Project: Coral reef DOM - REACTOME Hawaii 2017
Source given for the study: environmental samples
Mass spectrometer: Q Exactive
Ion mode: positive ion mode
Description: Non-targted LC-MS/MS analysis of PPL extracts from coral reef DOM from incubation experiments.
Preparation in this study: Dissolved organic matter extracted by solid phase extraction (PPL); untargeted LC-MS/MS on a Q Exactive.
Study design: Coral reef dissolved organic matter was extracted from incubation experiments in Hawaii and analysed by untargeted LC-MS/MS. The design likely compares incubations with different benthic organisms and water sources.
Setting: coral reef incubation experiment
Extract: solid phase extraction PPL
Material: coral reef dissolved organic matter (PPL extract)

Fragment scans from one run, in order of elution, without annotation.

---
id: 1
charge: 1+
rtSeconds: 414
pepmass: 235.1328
x: [95.0492,111.0441,119.0857,123.0441,135.0440,161.0966,175.0755,175.1116,189.0913,189.1272,193.0859,203.1067,217.1229,235.1330]
RelativeIntensity: [277,68,50,454,55,66,162,77,51,62,134,947,72,999]

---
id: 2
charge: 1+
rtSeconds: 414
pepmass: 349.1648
x: [157.1009,229.1227,243.1379,257.1542,271.1321,285.1478,285.1837,289.1426,303.1584,313.1416,313.1790,331.1536,331.1894,349.1645]
RelativeIntensity: [259,289,352,274,263,412,269,266,472,270,260,662,249,999]

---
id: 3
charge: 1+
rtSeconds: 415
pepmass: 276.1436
x: [87.0442,155.0704,173.0811,191.0917,231.1210,241.1070,259.1173,276.1441]
RelativeIntensity: [246,999,200,21,55,90,471,126]

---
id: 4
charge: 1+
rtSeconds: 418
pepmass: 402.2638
x: [95.0491,109.0649,112.0757,119.0856,130.0863,145.1014,151.0755,163.0753,171.1168,173.1327,211.1480,337.2161,384.2540,402.2642]
RelativeIntensity: [91,65,116,64,156,64,135,271,481,246,83,89,324,999]

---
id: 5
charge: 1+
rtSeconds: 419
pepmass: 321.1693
x: [145.1012,173.0966,201.1272,215.1430,229.1225,243.1011,243.1389,257.1530,261.1479,275.1642,285.1488,303.1210,303.1586,321.1691]
RelativeIntensity: [210,189,213,226,218,184,224,313,184,386,322,267,514,999]

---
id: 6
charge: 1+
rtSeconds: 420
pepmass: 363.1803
x: [187.1120,211.1129,229.1221,239.1445,257.1536,271.1682,281.1530,285.1483,299.1635,303.1588,317.1746,327.1581,345.1698,363.1803]
RelativeIntensity: [236,262,305,260,307,263,254,277,503,262,373,309,552,999]

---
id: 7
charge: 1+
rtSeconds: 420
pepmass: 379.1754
x: [145.1014,157.1011,171.1169,199.1117,255.1379,273.1477,283.1323,297.1476,301.1427,315.1588,333.1675,343.1543,361.1648,379.1742]
RelativeIntensity: [354,290,283,295,360,273,343,323,353,497,340,420,396,999]

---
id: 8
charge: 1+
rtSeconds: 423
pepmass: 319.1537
x: [185.1326,199.1117,213.1273,227.1426,239.1427,241.1223,255.1379,259.0966,259.1327,273.1484,283.1324,301.1431,301.1794,319.1534]
RelativeIntensity: [132,284,295,155,136,563,585,221,331,211,253,999,124,618]

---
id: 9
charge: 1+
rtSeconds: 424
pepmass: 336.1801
x: [135.0804,199.1118,213.1275,239.1432,241.1225,255.1380,257.1533,259.0959,259.1325,273.1483,283.1325,301.1430,319.1539,336.1829]
RelativeIntensity: [46,92,107,59,253,345,58,86,169,102,150,999,868,87]

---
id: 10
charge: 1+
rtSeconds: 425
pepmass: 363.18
x: [81.0701,213.1280,215.1071,229.1231,243.1370,257.1534,267.1373,271.1692,285.1489,299.1642,317.1749,327.1592,345.1707,363.1803]
RelativeIntensity: [185,186,183,208,212,218,209,291,306,392,382,398,644,999]

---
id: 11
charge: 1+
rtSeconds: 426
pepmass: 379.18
x: [105.0700,171.1166,213.1273,241.1218,255.1381,269.1535,287.1636,297.1482,301.1430,315.1587,333.1699,343.1546,361.1633,379.1752]
RelativeIntensity: [220,225,229,299,349,229,233,282,327,383,218,383,517,999]

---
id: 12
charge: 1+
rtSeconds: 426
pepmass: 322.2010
x: [83.0493,87.0442,101.0598,115.0754,121.0648,124.0757,138.0915,192.1381,220.1331,222.1489,238.1441,286.1795,304.1902,322.2011]
RelativeIntensity: [50,52,51,134,156,87,48,33,60,24,30,41,273,999]

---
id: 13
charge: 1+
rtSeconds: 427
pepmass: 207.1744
x: [83.0857,85.0650,95.0856,99.0805,107.0856,109.1011,111.0805,119.0855,123.1169,133.1012,147.1168,149.1326,151.1119,207.1745]
RelativeIntensity: [165,167,239,650,262,145,332,169,142,269,185,251,196,999]

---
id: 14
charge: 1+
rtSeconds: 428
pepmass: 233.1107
x: [83.0856,151.0325,233.1108]
RelativeIntensity: [33,679,999]

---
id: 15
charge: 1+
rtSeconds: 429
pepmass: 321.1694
x: [145.1011,157.1012,159.1171,171.1168,173.0955,187.1122,215.1419,243.1382,257.1531,261.1491,275.1640,285.1488,303.1591,321.1691]
RelativeIntensity: [240,202,215,228,206,216,222,310,302,324,333,319,624,999]

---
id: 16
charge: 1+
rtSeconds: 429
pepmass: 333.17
x: [171.1166,173.1322,185.1322,213.1282,227.1433,241.1226,243.1753,255.1378,269.1529,273.1486,287.1638,297.1477,315.1584,333.1694]
RelativeIntensity: [334,285,311,287,310,272,284,301,413,297,446,295,675,999]

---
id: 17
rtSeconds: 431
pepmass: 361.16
x: [129.0183,157.0134,173.0960,185.0811,241.1224,255.1388,269.1537,283.1326,297.1479,301.1430,315.1587,343.1542,343.1912,361.1639]
RelativeIntensity: [999,102,61,455,55,76,75,57,79,55,115,159,70,518]

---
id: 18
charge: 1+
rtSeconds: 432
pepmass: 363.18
x: [133.0646,135.0804,157.1010,229.1222,257.1536,271.1697,281.1535,285.1480,299.1633,303.1588,317.1747,327.1580,345.1703,363.1804]
RelativeIntensity: [194,166,198,166,170,227,207,335,426,235,225,362,506,999]

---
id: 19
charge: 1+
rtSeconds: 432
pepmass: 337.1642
x: [97.0284,121.0647,145.1009,151.0755,189.1275,207.1381,217.1225,231.1374,235.1329,273.1482,291.1587,305.1743,319.1535,337.1629]
RelativeIntensity: [347,222,145,359,152,150,187,155,999,153,151,147,270,258]

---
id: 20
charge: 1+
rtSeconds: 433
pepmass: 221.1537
x: [105.0699,119.0856,123.0804,133.0649,133.1012,137.0597,137.0964,147.1172,161.0963,161.1325,177.1276,193.1588,203.1059,221.1534]
RelativeIntensity: [141,193,153,121,185,136,130,116,245,169,136,999,136,583]

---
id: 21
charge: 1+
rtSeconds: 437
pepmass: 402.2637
x: [95.0492,112.0757,130.0863,131.0856,151.0755,163.0755,171.1170,173.1327,211.1483,253.1593,337.2162,366.2429,384.2538,402.2652]
RelativeIntensity: [102,193,265,90,165,608,999,540,209,89,195,97,871,657]

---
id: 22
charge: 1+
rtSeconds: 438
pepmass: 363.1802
x: [109.0649,171.1170,173.0968,229.1226,243.1388,257.1532,271.1328,271.1689,285.1483,299.1634,317.1746,327.1596,345.1703,363.1801]
RelativeIntensity: [183,206,182,194,222,210,183,272,259,446,373,324,528,999]

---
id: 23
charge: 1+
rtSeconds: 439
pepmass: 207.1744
x: [83.0857,95.0855,107.0856,109.1011,111.0805,119.0856,123.0805,123.1169,133.1012,147.1170,149.1325,151.1120,189.1644,207.1743]
RelativeIntensity: [292,112,121,138,561,132,136,169,165,138,100,251,93,999]

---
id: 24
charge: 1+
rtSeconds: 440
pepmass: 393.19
x: [157.1018,159.1171,171.1167,187.1122,213.1276,255.1377,269.1535,283.1325,297.1485,315.1587,329.1749,357.1707,375.1805,393.1909]
RelativeIntensity: [354,323,366,378,356,385,383,324,447,756,548,360,709,999]

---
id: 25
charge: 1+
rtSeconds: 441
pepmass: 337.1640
x: [97.0284,119.0854,151.0757,173.1325,231.1388,235.1331,241.1232,245.1525,259.1327,273.1489,291.1588,301.1802,319.1534,337.1628]
RelativeIntensity: [311,223,342,213,225,999,220,238,220,316,244,230,429,781]

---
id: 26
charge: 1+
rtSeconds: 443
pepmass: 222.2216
x: [79.0544,81.0700,83.0857,93.0699,95.0855,97.1013,107.0855,109.1012,121.1012,123.1168,135.1168,149.1326,205.1952,222.2222]
RelativeIntensity: [25,254,23,115,145,24,111,152,999,72,284,470,621,44]

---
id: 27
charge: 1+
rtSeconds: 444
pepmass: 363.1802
x: [171.1169,239.1440,243.1381,257.1542,271.1689,281.1532,285.1489,299.1643,303.1599,313.1432,317.1750,327.1591,345.1702,363.1803]
RelativeIntensity: [248,236,205,272,204,215,325,373,217,218,309,257,644,999]

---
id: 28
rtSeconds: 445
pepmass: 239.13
x: [83.0857,95.0492,105.0336,107.0856,109.1013,111.0805,137.0960,149.0594,163.0755,165.0916,179.1070,194.1178,207.1015,239.1268]
RelativeIntensity: [30,30,999,27,22,21,21,24,914,28,38,121,25,34]

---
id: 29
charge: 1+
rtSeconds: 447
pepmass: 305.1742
x: [109.0651,129.0184,171.1175,185.0809,187.1121,201.1277,205.1223,229.1227,245.1170,245.1527,259.1689,287.1275,287.1634,305.1737]
RelativeIntensity: [239,847,240,293,221,492,267,304,230,378,343,220,506,999]

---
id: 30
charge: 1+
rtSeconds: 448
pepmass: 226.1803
x: [81.0700,83.0857,93.0699,95.0856,97.1012,107.0855,121.1012,163.1482,173.1326,180.1748,181.1589,198.1855,208.1697,226.1806]
RelativeIntensity: [240,214,101,191,159,170,152,315,89,742,124,90,82,999]

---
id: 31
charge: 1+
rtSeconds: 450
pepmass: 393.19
x: [161.0968,173.0966,227.1435,241.1223,255.1391,269.1531,297.1468,315.1590,329.1751,333.1707,347.1861,357.1702,375.1805,393.1904]
RelativeIntensity: [314,347,279,312,358,342,409,360,487,285,321,398,467,999]

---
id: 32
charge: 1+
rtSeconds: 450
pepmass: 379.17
x: [95.0855,217.1226,241.1229,255.1381,269.1537,273.1482,283.1325,287.1641,301.1426,315.1587,333.1695,347.1488,361.1616,379.1729]
RelativeIntensity: [193,194,209,217,213,216,215,217,337,314,202,215,353,999]

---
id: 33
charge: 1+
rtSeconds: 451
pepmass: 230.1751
x: [81.0700,93.0699,95.0856,97.0648,107.0856,121.1012,135.1169,145.1013,152.1435,153.1275,163.1118,170.1540,180.1384,198.1489]
RelativeIntensity: [37,49,36,60,68,31,307,32,162,201,69,64,63,999]

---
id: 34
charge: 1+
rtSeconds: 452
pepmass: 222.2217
x: [81.0700,83.0857,93.0699,95.0855,97.1012,107.0855,109.1012,121.1012,123.1168,135.1168,149.1326,163.1483,205.1952,222.2221]
RelativeIntensity: [70,68,103,130,26,191,173,161,99,148,999,36,478,29]

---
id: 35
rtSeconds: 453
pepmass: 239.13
x: [83.0858,95.0492,105.0336,107.0856,109.1014,133.1013,149.0599,151.1120,161.0965,163.0754,179.1068,194.1177,207.1017,239.1263]
RelativeIntensity: [41,35,999,42,33,47,41,30,45,917,101,222,59,65]

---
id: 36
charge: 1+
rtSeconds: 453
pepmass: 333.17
x: [95.0855,157.1017,159.1171,187.1121,199.1123,227.1067,227.1438,241.1230,255.1377,269.1534,273.1487,287.1638,315.1589,333.1698]
RelativeIntensity: [332,332,300,292,327,290,296,294,359,424,403,537,886,999]

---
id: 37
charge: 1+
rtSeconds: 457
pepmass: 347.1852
x: [107.0857,135.0802,171.1167,227.1068,241.1590,255.1378,269.1173,269.1522,283.1685,301.1424,301.1788,329.1378,329.1745,347.1861]
RelativeIntensity: [264,184,185,230,205,192,225,216,294,191,287,208,570,999]

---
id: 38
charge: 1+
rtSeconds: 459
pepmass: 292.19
x: [79.0544,81.0701,107.0857,109.0649,110.0597,124.1120,126.0912,135.0809,152.1071,153.0911,166.1224,167.1065,184.1335,292.1898]
RelativeIntensity: [114,747,307,381,23,52,32,62,76,106,25,26,201,999]

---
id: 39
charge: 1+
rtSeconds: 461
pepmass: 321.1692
x: [107.0856,159.1169,173.0963,173.1326,215.1430,229.1234,243.1382,257.1533,261.1482,275.1638,285.1483,289.1426,303.1586,321.1685]
RelativeIntensity: [195,184,173,178,186,205,289,295,296,289,196,187,365,999]

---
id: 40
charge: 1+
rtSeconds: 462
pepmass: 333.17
x: [107.0859,133.1015,145.1011,157.1017,171.1162,213.1278,227.1434,255.1384,269.1538,273.1479,287.1641,315.1584,315.1957,333.1711]
RelativeIntensity: [257,311,286,245,300,256,259,379,353,305,562,664,264,999]

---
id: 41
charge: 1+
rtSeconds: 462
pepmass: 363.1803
x: [119.0855,173.0962,229.1225,243.1382,257.1534,271.1690,281.1537,285.1484,299.1634,303.1594,317.1747,327.1586,345.1702,363.1798]
RelativeIntensity: [171,170,165,200,218,223,173,256,337,247,310,211,366,999]

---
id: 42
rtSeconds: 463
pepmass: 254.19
x: [83.0594,91.0314,125.0821,198.0808,254.1900]
RelativeIntensity: [14,26,15,713,999]

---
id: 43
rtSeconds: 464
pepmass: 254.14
x: [83.0605,91.0324,125.0823,198.0808]
RelativeIntensity: [21,36,21,999]

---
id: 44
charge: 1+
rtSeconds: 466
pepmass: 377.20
x: [81.0700,239.1430,257.1533,271.1688,281.1519,299.1266,299.1638,313.1790,327.1588,331.1895,341.1748,345.1700,359.1861,377.1954]
RelativeIntensity: [287,339,327,299,300,280,434,351,274,296,381,270,386,999]

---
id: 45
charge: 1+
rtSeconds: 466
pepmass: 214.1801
x: [79.0545,81.0700,91.0542,95.0855,105.0700,119.0854,121.1011,123.1167,147.1166,164.1435,165.1271,182.1539,197.1538,214.1803]
RelativeIntensity: [93,386,130,259,161,208,101,96,297,72,130,229,187,999]

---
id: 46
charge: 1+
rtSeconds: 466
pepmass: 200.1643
x: [81.0700,85.0649,91.0543,95.0855,99.0805,105.0699,119.0856,121.1012,123.1167,137.1325,147.1169,165.1275,183.1379,200.1645]
RelativeIntensity: [999,585,111,994,107,158,145,141,179,104,657,508,231,109]

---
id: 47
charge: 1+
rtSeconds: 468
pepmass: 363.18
x: [107.0854,157.1012,171.1167,197.1327,225.1275,239.1422,257.1543,285.1481,299.1632,303.1577,317.1757,327.1580,345.1691,363.1812]
RelativeIntensity: [178,175,190,189,172,173,174,286,327,210,367,337,562,999]

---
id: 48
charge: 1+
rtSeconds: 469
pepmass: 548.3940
x: [81.0700,91.0542,93.0698,94.0652,95.0857,105.0698,119.0857,122.0964,164.1071,182.1176,296.2214,488.1989,530.3834,548.3945]
RelativeIntensity: [19,9,16,23,32,20,10,390,44,370,35,8,30,999]

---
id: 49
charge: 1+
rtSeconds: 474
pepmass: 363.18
x: [115.0753,133.1011,143.0702,187.1113,197.1324,243.1381,257.1528,271.1687,285.1479,299.1645,317.1749,327.1580,345.1695,363.1785]
RelativeIntensity: [189,209,168,183,169,184,255,172,232,235,173,197,463,999]

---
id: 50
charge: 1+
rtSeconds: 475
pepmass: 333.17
x: [107.0855,171.1175,180.1015,185.1326,213.1273,241.1588,255.1374,269.1531,273.1484,287.1635,297.1484,315.1582,315.1959,333.1691]
RelativeIntensity: [284,379,296,277,305,282,283,425,320,619,330,655,363,999]

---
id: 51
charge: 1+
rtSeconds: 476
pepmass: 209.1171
x: [91.0542,107.0856,121.1012,123.0805,131.0856,135.0804,149.0962,151.0755,159.0802,163.1117,167.1068,177.0908,191.1066,209.1173]
RelativeIntensity: [65,114,125,228,278,96,185,93,145,248,392,175,999,919]

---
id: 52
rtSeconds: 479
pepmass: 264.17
x: [219.1746]
RelativeIntensity: [999]

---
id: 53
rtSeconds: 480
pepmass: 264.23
x: [219.1746,264.2335]
RelativeIntensity: [999,356]

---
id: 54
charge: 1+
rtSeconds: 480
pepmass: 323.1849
x: [133.1015,145.1012,159.1169,185.1324,199.1484,227.1432,231.1013,245.1539,255.1378,273.1478,287.1635,300.0610,305.1734,323.1836]
RelativeIntensity: [497,645,666,759,584,999,839,790,652,702,598,766,628,613]

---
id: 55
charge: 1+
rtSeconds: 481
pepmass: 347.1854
x: [95.0855,171.1164,173.0962,223.1121,241.1225,255.1387,269.1536,283.1684,287.1642,301.1792,311.1637,329.1374,329.1748,347.1851]
RelativeIntensity: [183,248,169,181,198,195,187,238,174,320,244,224,493,999]

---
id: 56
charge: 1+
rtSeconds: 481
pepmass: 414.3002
x: [79.0544,80.0496,81.0575,93.0699,94.0652,95.0492,96.0808,98.0965,109.0649,126.0914,320.2583,378.2794,396.2901,414.3006]
RelativeIntensity: [25,32,42,35,36,47,957,84,23,36,70,20,176,999]

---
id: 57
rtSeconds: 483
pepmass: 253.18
x: [85.1014,95.0855,99.0806,113.0960,119.0856,125.0599,151.0757,177.1274,179.1429,193.1590,203.1436,211.0521,221.1539,253.1785]
RelativeIntensity: [100,90,105,121,121,116,135,226,154,274,88,92,999,555]

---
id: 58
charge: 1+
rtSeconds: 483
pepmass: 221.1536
x: [107.0859,119.0856,123.0802,125.0597,133.1010,147.1171,161.0960,161.1322,175.1119,175.1477,177.1275,193.1588,203.1423,221.1538]
RelativeIntensity: [131,235,153,125,212,142,214,176,129,180,259,999,161,860]

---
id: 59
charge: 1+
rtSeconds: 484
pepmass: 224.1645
x: [136.0759,148.0756,150.0910,152.1071,163.0993,164.1070,178.1226,206.1541,224.1647]
RelativeIntensity: [19,15,23,39,33,205,45,667,999]

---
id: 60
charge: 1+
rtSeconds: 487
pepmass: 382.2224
x: [125.0600,139.0754,147.1167,195.1380,217.1228,245.1166,273.1849,283.1692,291.1949,301.1790,319.1895,329.1726,347.1857,365.1965]
RelativeIntensity: [60,80,81,68,59,55,186,83,163,223,167,70,999,519]
